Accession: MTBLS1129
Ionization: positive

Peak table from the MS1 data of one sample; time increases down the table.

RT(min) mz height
0.05 216.089 3.3e3
0.08 231.910 4.3e3
0.09 255.000 4.9e3
0.09 239.966 4.1e3
0.10 271.916 3.8e3
0.10 237.077 3.2e3
0.11 307.911 2.6e3
0.12 291.964 3.9e3
0.12 220.172 3.4e3
0.14 278.939 2.7e3
0.15 126.989 3.2e3
0.16 239.969 4.3e3
0.17 218.151 1.2e4
0.17 232.930 7.1e3
0.17 255.000 4.6e3
0.18 307.908 2.5e3
0.20 239.966 4.3e3
0.20 220.169 3.5e3
0.21 184.004 3.9e3
0.22 230.893 3.6e3
0.23 258.979 2.9e3
0.23 274.965 5.2e3
0.24 254.997 4.5e3
0.24 236.989 3.0e3
0.24 275.987 3.1e3
0.25 218.151 1.2e4
0.26 322.142 1.9e4
0.26 141.000 8.8e3
0.26 156.990 7.6e3
0.26 230.889 4.4e3
0.26 115.964 3.4e3
0.27 301.115 1.9e4
0.27 257.128 1.4e4
0.27 303.113 1.4e4
0.27 98.962 1.1e4
0.27 299.115 1.0e4
0.27 324.136 6.9e3
0.27 271.920 5.3e3
0.27 100.957 4.5e3
0.27 293.121 4.1e3
0.27 309.143 3.8e3
0.30 208.088 8.5e3
0.30 204.047 1.1e4
0.30 255.942 1.1e4
0.30 274.968 9.2e3
0.30 292.979 3.7e3
0.30 297.925 3.5e3
0.30 215.225 2.5e3
0.31 239.969 1.9e4
0.31 262.010 1.7e4
0.31 198.941 1.6e4
0.31 302.039 1.5e4
0.31 149.954 1.3e4
0.31 124.041 1.1e4
0.31 100.548 8.4e3
0.31 125.037 8.2e3
0.31 145.007 7.7e3
0.31 275.990 7.4e3
0.31 151.950 6.9e3
0.31 341.103 6.8e3
0.31 186.037 6.6e3
0.31 167.964 6.5e3
0.31 285.940 5.3e3
0.31 323.094 5.3e3
0.31 153.949 5.2e3
0.31 318.028 4.3e3
0.31 168.566 4.3e3
0.31 177.571 4.3e3
0.31 277.001 4.0e3
0.31 164.067 3.9e3
0.31 199.612 3.4e3
0.31 300.078 3.3e3
0.31 153.033 3.2e3
0.31 262.959 3.0e3
0.31 159.560 2.7e3
0.31 100.024 2.4e3
0.31 82.014 1.7e4
0.31 245.234 1.5e4
0.31 109.076 1.1e4
0.31 126.102 8.1e3
0.31 95.059 4.9e3
0.31 240.968 3.9e3
0.31 213.209 3.4e3
0.31 73.532 3.1e3
0.32 84.081 7.8e3
0.32 334.915 3.6e3
0.32 156.076 1.6e4
0.32 404.997 1.2e4
0.32 218.151 9.4e3
0.32 337.011 4.1e3
0.32 390.980 3.7e3
0.32 608.966 3.2e3
0.32 220.169 2.4e3
0.33 546.993 2.0e4
0.33 440.871 1.6e4
0.33 177.061 1.6e4
0.33 193.036 1.4e4
0.33 424.898 1.1e4
0.33 329.013 1.1e4
0.33 456.846 9.8e3
